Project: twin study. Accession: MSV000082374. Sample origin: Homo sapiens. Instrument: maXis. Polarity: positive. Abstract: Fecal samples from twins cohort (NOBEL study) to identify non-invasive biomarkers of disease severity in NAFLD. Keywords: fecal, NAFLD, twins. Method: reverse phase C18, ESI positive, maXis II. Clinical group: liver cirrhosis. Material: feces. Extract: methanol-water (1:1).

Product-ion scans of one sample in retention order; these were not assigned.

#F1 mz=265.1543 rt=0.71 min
265.1515(100%) / 168.1209(15%) / 136.1010(13%) / 165.1053(13%) / 123.0532(12%)
179.1178(12%) / 185.0847(12%) / 179.7901(11%) / 180.0684(11%) / 210.8767(11%)
123.0256(10%) / 177.1030(10%) / 238.1495(9%) / 101.0668(9%)

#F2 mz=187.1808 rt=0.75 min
187.1816(100%) / 145.1349(35%) / 86.0958(31%) / 170.1553(20%) / 87.0967(19%)
85.0614(12%) / 170.1751(11%) / 124.0728(10%) / 76.0220(9%) / 163.9487(9%)
169.0507(9%) / 112.1159(9%) / 114.0853(8%) / 151.0358(8%)

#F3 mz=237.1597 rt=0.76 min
237.1637(100%) / 137.1071(22%) / 121.0749(14%) / 177.1123(14%) / 218.0683(13%)
123.0684(11%) / 128.0425(11%) / 104.0559(11%) / 120.0661(11%) / 125.0632(11%)
181.1314(9%) / 149.1139(9%) / 187.9275(8%) / 122.0862(7%)

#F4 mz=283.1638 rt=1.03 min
283.1676(100%) / 160.0452(14%) / 281.1844(14%) / 100.0755(13%) / 191.1840(13%)
217.0826(12%) / 148.0858(12%) / 179.0792(12%) / 263.2361(12%) / 183.1052(11%)
263.0473(11%) / 265.1862(11%) / 281.1402(11%) / 165.0514(10%)

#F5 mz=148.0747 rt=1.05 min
148.0753(100%) / 113.0582(24%) / 127.0693(14%) / 140.0812(13%) / 133.0520(11%)
103.0519(10%) / 136.0523(10%) / 133.0639(9%) / 114.0670(9%) / 136.0069(9%)
120.0789(8%) / 142.0227(7%) / 146.0578(7%)

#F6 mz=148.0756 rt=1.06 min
148.0772(100%) / 113.0543(13%) / 140.0770(13%) / 120.0774(10%) / 117.0420(8%)
130.0625(8%) / 124.0385(7%) / 93.0566(7%) / 115.0638(7%) / 139.0767(7%)
125.9613(6%) / 105.0311(6%) / 122.0279(5%) / 120.0407(4%)

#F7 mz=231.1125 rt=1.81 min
158.0950(100%) / 231.1140(87%) / 214.0868(45%) / 188.0691(29%) / 144.0845(12%)
185.1061(12%) / 143.0689(11%) / 159.1052(11%) / 187.1228(10%) / 215.0918(10%)
130.0637(9%) / 172.0808(6%) / 216.0291(6%) / 168.0788(5%)

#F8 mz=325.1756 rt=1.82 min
207.1142(100%) / 208.0919(35%) / 131.0579(24%) / 81.0696(20%) / 109.0993(20%)
83.0834(20%) / 247.0944(20%) / 256.8851(20%) / 116.0650(19%) / 166.0895(19%)
84.0780(18%) / 309.0044(18%) / 83.0403(16%) / 253.1402(16%)

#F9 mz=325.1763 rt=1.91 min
325.1783(100%) / 207.1135(59%) / 206.0992(9%) / 118.0890(7%) / 124.0379(7%)
133.0737(7%) / 285.2717(6%) / 83.0461(6%) / 111.0421(6%) / 225.1187(6%)
234.1070(5%) / 280.1747(5%) / 145.0729(4%) / 256.1488(4%)

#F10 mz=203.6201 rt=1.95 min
84.0785(100%) / 91.0531(42%) / 116.0725(30%) / 80.0586(23%) / 181.1199(20%)
95.0914(15%) / 168.0727(14%) / 147.0922(12%) / 182.1232(11%) / 116.9867(10%)
187.0951(10%) / 129.1338(10%) / 156.9733(10%) / 167.1015(9%)

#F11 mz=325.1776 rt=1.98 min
207.1127(100%) / 323.2076(23%) / 208.1136(22%) / 225.1219(17%) / 182.0915(17%)
280.1763(17%) / 149.1366(16%) / 107.0618(15%) / 108.0762(14%) / 254.1711(14%)
211.1506(14%) / 82.0680(13%) / 101.0569(13%) / 120.0453(13%)

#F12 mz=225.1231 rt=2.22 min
225.1255(100%) / 148.0968(25%) / 91.0517(24%) / 195.1168(18%) / 116.0675(18%)
153.1089(17%) / 207.1150(16%) / 101.0678(15%) / 122.0668(12%) / 211.0684(12%)
125.0691(12%) / 161.1130(12%) / 113.9618(12%) / 182.1396(11%)

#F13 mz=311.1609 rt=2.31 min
311.1601(100%) / 309.1809(87%) / 209.1296(14%) / 211.1089(7%) / 193.1014(4%)
83.0480(4%) / 293.1470(3%) / 120.0798(3%)

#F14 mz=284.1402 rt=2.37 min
284.1368(100%) / 132.0764(20%) / 138.0895(17%) / 169.0698(16%) / 179.0650(14%)
159.0335(13%) / 268.1065(13%) / 269.1082(11%) / 209.0581(11%) / 241.1269(11%)
225.0959(10%) / 252.1426(9%) / 226.0934(9%) / 193.0797(9%)

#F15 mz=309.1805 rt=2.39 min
309.1823(100%) / 209.1297(40%) / 86.0957(20%) / 132.0444(19%) / 217.0977(15%)
84.0856(14%) / 241.0399(14%) / 150.0570(13%) / 266.1825(12%) / 303.6765(12%)
205.1296(11%) / 206.1422(11%) / 134.0291(11%) / 222.1045(11%)

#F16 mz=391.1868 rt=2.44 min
391.1864(100%) / 273.1227(19%) / 245.1281(5%) / 291.1352(5%) / 173.0709(3%)
145.0736(3%) / 274.1279(3%) / 185.0693(2%) / 186.0750(1%) / 86.0974(1%)
146.0796(1%) / 227.1185(1%) / 289.1559(1%) / 229.1516(1%)

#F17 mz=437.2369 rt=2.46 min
437.2357(100%) / 284.1372(18%) / 84.0794(16%) / 435.2045(12%) / 410.2275(12%)
114.0654(11%) / 435.2267(11%) / 251.1257(10%) / 133.0905(10%) / 108.0809(9%)
137.0801(9%) / 157.0565(9%) / 206.0907(9%) / 112.0768(9%)

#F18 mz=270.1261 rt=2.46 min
270.1224(100%) / 154.0834(24%) / 126.0916(21%) / 86.0961(20%) / 170.0332(16%)
136.0778(15%) / 237.9958(15%) / 177.0324(13%) / 217.0986(13%) / 171.0762(13%)
140.9871(12%) / 154.0244(12%) / 222.1481(12%) / 228.1105(12%)

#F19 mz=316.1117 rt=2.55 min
316.1139(100%) / 168.0489(57%) / 149.0707(55%) / 136.0762(31%) / 137.0835(23%)
283.1351(21%) / 182.0620(18%) / 134.0472(17%) / 150.0930(17%) / 108.0794(12%)
135.0534(9%) / 154.0856(9%) / 86.1017(9%) / 221.1227(8%)

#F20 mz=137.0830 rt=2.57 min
137.0855(100%) / 109.0868(41%) / 108.0844(22%) / 94.0679(18%) / 95.0852(11%)

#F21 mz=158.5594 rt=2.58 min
137.0822(100%) / 137.0158(36%) / 109.0841(17%) / 108.0801(17%) / 94.0670(11%)
150.0883(6%) / 122.0621(5%) / 86.0946(5%) / 105.9350(5%) / 116.9852(5%)
136.0697(5%) / 145.0262(4%) / 138.0841(4%) / 139.0860(4%)

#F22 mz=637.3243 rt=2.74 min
344.1732(100%) / 343.1663(77%) / 637.3249(72%) / 345.1753(22%) / 269.1285(18%)
285.1582(15%) / 271.1446(15%) / 211.1219(14%) / 284.1514(9%) / 270.1322(7%)
209.1064(7%) / 225.1397(6%) / 469.2558(6%) / 89.0590(6%)

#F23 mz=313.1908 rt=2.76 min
313.1893(100%) / 267.0981(29%) / 213.1381(27%) / 284.1419(10%) / 122.0821(9%)
101.0588(7%) / 238.1030(6%) / 113.1146(6%) / 193.1236(6%) / 194.0891(5%)
187.0576(5%) / 236.1151(5%) / 149.0617(5%) / 245.1461(5%)

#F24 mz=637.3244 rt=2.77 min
637.3251(100%) / 344.1732(87%) / 343.1650(63%) / 345.1772(30%) / 211.1232(21%)
269.1285(19%) / 270.1349(14%) / 180.1008(13%) / 225.1364(12%) / 209.1089(11%)
210.1125(9%) / 285.1616(9%) / 164.0686(9%) / 196.0988(9%)

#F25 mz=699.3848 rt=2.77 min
699.3783(100%) / 89.0583(85%) / 133.0847(53%) / 697.3751(26%) / 696.8775(24%)
177.1102(23%) / 696.3699(20%) / 137.0592(16%) / 81.0377(14%) / 287.1435(12%)
261.1381(11%) / 697.8724(11%) / 481.2572(11%) / 155.0654(11%)

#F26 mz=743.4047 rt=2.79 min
743.4082(100%) / 740.3958(62%) / 89.0586(48%) / 133.0847(37%) / 437.2370(23%)
177.1137(19%) / 305.1569(13%) / 393.2236(10%) / 481.2601(10%) / 740.8942(8%)
569.3135(8%) / 377.1490(8%) / 741.4437(8%) / 547.2881(8%)

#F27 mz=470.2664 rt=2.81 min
470.2664(100%) / 345.1852(30%) / 468.3067(13%) / 166.0868(11%) / 126.0937(11%)
83.0861(10%) / 211.1254(9%) / 213.1368(9%) / 344.1775(9%) / 156.0754(8%)
346.1958(8%) / 180.0996(8%) / 285.1637(8%) / 272.1515(6%)

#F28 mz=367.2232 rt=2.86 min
184.1320(100%) / 367.2237(19%) / 185.1354(13%) / 138.0903(11%) / 110.0608(10%)
110.0939(8%) / 326.1619(7%) / 164.0725(7%) / 126.0930(6%) / 156.1013(6%)
136.0742(5%) / 213.1342(5%) / 349.2281(5%) / 91.0556(5%)

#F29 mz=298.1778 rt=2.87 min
126.0904(100%) / 83.0843(61%) / 225.1371(25%) / 212.1282(15%) / 211.1226(13%)
285.1595(10%) / 197.1071(9%) / 166.0854(9%) / 152.0712(9%) / 198.1151(8%)
127.0967(8%) / 108.0788(7%) / 209.1073(7%) / 180.1015(6%)

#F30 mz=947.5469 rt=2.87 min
595.3508(100%) / 470.2675(46%) / 345.1835(31%) / 596.3503(30%) / 346.1845(19%)
344.1723(17%) / 343.1611(14%) / 471.2712(14%) / 593.3329(13%) / 178.0865(8%)
136.0763(7%) / 166.0869(7%) / 286.1643(6%) / 227.1521(6%)

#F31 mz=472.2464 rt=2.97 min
472.2476(100%) / 213.1039(36%) / 287.1356(36%) / 347.1565(26%) / 329.1506(24%)
345.1375(24%) / 271.1001(24%) / 303.1343(24%) / 284.1310(20%) / 214.1094(20%)
212.0976(19%) / 440.2909(19%) / 180.1039(18%) / 427.3058(17%)

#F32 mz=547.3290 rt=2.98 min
547.3267(100%) / 298.1652(68%) / 126.0908(23%) / 297.1587(21%) / 299.1685(20%)
180.1027(19%) / 197.1059(18%) / 271.1460(18%) / 422.2506(17%) / 545.3136(16%)
239.1459(15%) / 423.2519(13%) / 120.0819(13%) / 225.1369(13%)

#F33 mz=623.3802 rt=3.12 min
623.3784(100%) / 373.2119(85%) / 498.2950(23%) / 225.1360(15%) / 212.1297(14%)
374.2160(12%) / 285.1541(11%) / 372.2046(9%) / 313.1914(8%) / 621.3685(8%)
194.1147(7%) / 180.1002(5%) / 270.1298(5%) / 226.1482(5%)

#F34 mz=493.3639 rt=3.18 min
493.3708(100%) / 475.3491(60%) / 457.3402(41%) / 491.2968(34%) / 89.0567(28%)
226.1224(27%) / 197.1512(21%) / 211.1663(20%) / 231.1732(20%) / 81.0713(19%)
80.0539(18%) / 476.3588(18%) / 95.0817(18%) / 431.3670(17%)

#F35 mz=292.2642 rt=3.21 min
292.2639(100%) / 80.0501(13%) / 267.1371(10%) / 199.1444(7%) / 125.0337(6%)
173.1319(6%) / 259.1877(6%) / 188.1220(6%) / 261.1350(5%) / 124.0068(5%)
262.1301(5%) / 125.0939(4%) / 229.9515(4%) / 255.1105(4%)

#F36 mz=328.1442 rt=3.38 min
328.1413(100%) / 298.1309(61%) / 268.1181(36%) / 238.1105(18%) / 275.1248(13%)
208.1036(10%) / 202.1026(7%) / 210.1054(7%) / 215.1096(7%) / 195.0954(6%)
289.2723(5%) / 299.1396(5%) / 132.1084(5%) / 85.0387(5%)

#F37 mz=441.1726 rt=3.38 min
252.1365(100%) / 196.1117(44%) / 253.1426(15%) / 197.1136(14%) / 180.1054(10%)
224.1084(8%) / 91.0552(7%) / 115.0559(7%) / 118.0636(7%) / 116.0586(5%)
364.0611(5%) / 208.0741(5%) / 133.0994(4%) / 411.2401(4%)

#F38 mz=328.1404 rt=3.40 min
328.1435(100%) / 298.1344(57%) / 268.1205(26%) / 238.1070(26%) / 215.1046(19%)
208.0948(12%) / 275.1302(8%) / 300.0854(8%) / 209.0786(8%) / 290.8591(7%)
297.1404(7%) / 130.0660(7%) / 291.1011(7%) / 181.0762(6%)

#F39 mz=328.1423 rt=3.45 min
298.1325(100%) / 310.1320(57%) / 328.1381(52%) / 289.1223(26%) / 238.1086(20%)
287.1366(16%) / 305.1414(15%) / 288.1317(13%) / 259.1242(11%) / 296.1320(11%)
167.0660(10%) / 208.1005(10%) / 257.1175(10%) / 258.1361(10%)

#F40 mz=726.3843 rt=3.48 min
726.3852(100%) / 541.2859(62%) / 416.2012(53%) / 343.1649(53%) / 344.1764(41%)
309.1252(33%) / 314.1668(30%) / 150.0907(25%) / 542.2814(23%) / 599.2944(22%)
565.2795(17%) / 263.1224(16%) / 342.1586(15%) / 328.1410(15%)

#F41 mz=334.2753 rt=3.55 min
334.2755(100%) / 80.0483(53%) / 149.0598(15%) / 97.0682(10%) / 135.0446(10%)
310.6778(10%) / 189.0675(9%) / 207.0227(9%) / 177.0913(9%) / 232.1089(9%)
244.1185(9%) / 279.2319(8%) / 121.0978(8%) / 229.0389(8%)

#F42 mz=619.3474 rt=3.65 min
315.1704(100%) / 619.3494(93%) / 202.0842(44%) / 180.1029(36%) / 327.1667(20%)
148.0720(18%) / 121.0111(14%) / 133.1022(13%) / 281.0956(13%) / 318.1596(13%)
129.0582(13%) / 316.1721(12%) / 407.1138(12%) / 435.2109(12%)

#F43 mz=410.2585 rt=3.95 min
337.2595(100%) / 310.2406(95%) / 145.1045(90%) / 267.1747(83%) / 289.1963(78%)
374.2768(76%) / 402.2513(76%) / 93.0738(73%) / 225.0802(73%) / 199.1452(71%)
227.1395(71%) / 355.2534(71%) / 161.1342(68%) / 410.2602(68%)

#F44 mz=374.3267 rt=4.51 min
255.2294(100%) / 374.3279(61%) / 256.2342(15%) / 357.2780(8%) / 109.0988(5%)
146.0390(4%) / 85.1026(4%) / 339.2113(3%) / 199.1262(3%) / 275.0041(3%)
84.0786(3%) / 213.1611(3%) / 275.1208(3%) / 277.1916(3%)

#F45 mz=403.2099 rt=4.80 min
403.2107(100%) / 137.0580(32%) / 251.0805(15%) / 107.0831(14%) / 294.2378(14%)
369.2891(13%) / 148.1144(13%) / 265.1301(9%) / 269.1008(9%) / 276.0927(9%)
271.1990(9%) / 384.3297(9%) / 267.2107(8%) / 297.1770(8%)

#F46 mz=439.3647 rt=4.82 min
439.3644(100%) / 163.1348(9%) / 146.0624(9%) / 313.0630(8%) / 176.1275(8%)
353.2010(8%) / 380.3226(8%) / 135.1045(8%) / 149.1389(8%) / 163.0788(8%)
184.0025(7%) / 91.0531(7%) / 116.0715(7%) / 237.0749(7%)

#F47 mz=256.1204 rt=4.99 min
226.1101(100%) / 189.0896(25%) / 216.1139(18%) / 197.1038(16%) / 226.1408(16%)
194.0802(15%) / 227.1148(13%) / 174.0666(12%) / 173.0521(12%) / 195.0894(11%)
156.0815(10%) / 166.9399(10%) / 196.1060(10%) / 207.0936(10%)

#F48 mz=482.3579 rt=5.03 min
480.3449(100%) / 104.1060(55%) / 184.0739(50%) / 482.3596(44%) / 124.9984(30%)
86.0949(10%) / 165.0932(8%) / 75.0452(4%) / 121.1109(3%) / 98.9845(3%)
185.0782(3%) / 166.1104(3%)

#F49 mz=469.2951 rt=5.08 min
155.0096(100%) / 98.9829(34%) / 173.0254(21%) / 229.0445(18%) / 81.0714(16%)
116.9918(14%) / 83.0873(10%) / 209.1961(8%) / 121.0313(8%) / 167.1747(7%)
98.9414(7%) / 121.1009(6%) / 151.1548(6%) / 199.1141(6%)

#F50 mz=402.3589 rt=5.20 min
402.3592(100%) / 283.2641(76%) / 284.2678(13%)

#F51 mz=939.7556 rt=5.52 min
639.4868(100%) / 339.2206(69%) / 357.2306(54%) / 640.4896(35%) / 375.2402(21%)
340.2234(12%) / 321.2094(11%) / 358.2338(11%) / 345.2360(9%) / 641.4941(6%)
376.2478(5%)

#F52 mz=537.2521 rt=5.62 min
537.2515(100%) / 478.2334(26%) / 404.2010(15%) / 403.1955(14%) / 419.2243(14%)
405.2109(13%) / 479.2374(10%) / 463.2118(10%) / 477.2331(8%) / 418.2158(8%)
389.1815(5%) / 390.1813(5%) / 374.1546(5%) / 464.2194(5%)

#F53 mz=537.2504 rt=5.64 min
537.2513(100%) / 478.2325(36%) / 404.2043(24%) / 419.2263(21%) / 403.1943(18%)
479.2422(17%) / 405.2107(16%) / 389.1723(12%) / 477.2343(10%) / 420.2292(8%)
464.2140(7%) / 387.1621(7%) / 390.1845(7%) / 371.1385(6%)

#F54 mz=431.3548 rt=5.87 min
151.0772(100%) / 431.3511(35%) / 191.1138(17%) / 221.0594(12%) / 221.1190(10%)
85.0622(9%) / 144.0878(9%) / 155.0175(8%) / 189.1442(8%) / 414.3697(8%)
85.1007(8%) / 217.1184(7%) / 121.0653(7%) / 152.0870(6%)

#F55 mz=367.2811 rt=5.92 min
367.2813(100%) / 246.0404(3%) / 365.1338(2%) / 135.1211(2%) / 302.1797(2%)
167.1454(2%) / 328.1683(2%) / 84.0798(2%) / 109.0681(2%) / 349.2904(2%)
96.0913(2%) / 179.1753(2%) / 365.2668(2%) / 235.1267(1%)

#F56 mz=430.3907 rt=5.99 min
311.2965(100%) / 430.3909(83%) / 312.3004(14%)

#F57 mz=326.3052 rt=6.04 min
326.3066(100%) / 309.2832(15%) / 310.2792(14%) / 308.2958(11%) / 265.2548(6%)
165.1626(5%) / 83.0816(5%) / 94.0711(5%) / 99.1187(5%) / 121.0954(4%)
299.6728(4%) / 324.2156(4%) / 97.1023(4%) / 283.2788(4%)

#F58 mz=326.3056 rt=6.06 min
326.3073(100%) / 309.2750(13%) / 265.2480(8%) / 310.2722(7%) / 308.2964(7%)
149.1311(6%) / 303.1711(6%) / 265.1668(5%) / 81.0670(5%) / 285.2831(4%)
307.1198(4%) / 234.1214(4%) / 248.2438(4%) / 136.1120(3%)

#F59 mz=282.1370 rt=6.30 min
252.1240(100%) / 215.1091(43%) / 222.1122(39%) / 241.1224(24%) / 253.1337(22%)
245.1117(20%) / 207.1046(19%) / 231.1092(18%) / 129.0458(17%) / 221.1123(17%)
141.0902(16%) / 250.1268(16%) / 257.1198(16%) / 213.0918(16%)

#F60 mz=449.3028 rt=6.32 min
183.0415(100%) / 155.0103(42%) / 98.9850(22%) / 127.0198(20%) / 83.0840(11%)
155.0315(11%) / 261.1210(11%) / 111.0778(10%) / 295.8993(10%) / 97.1025(9%)
221.1499(9%) / 169.0381(9%) / 298.1326(8%) / 355.3057(8%)
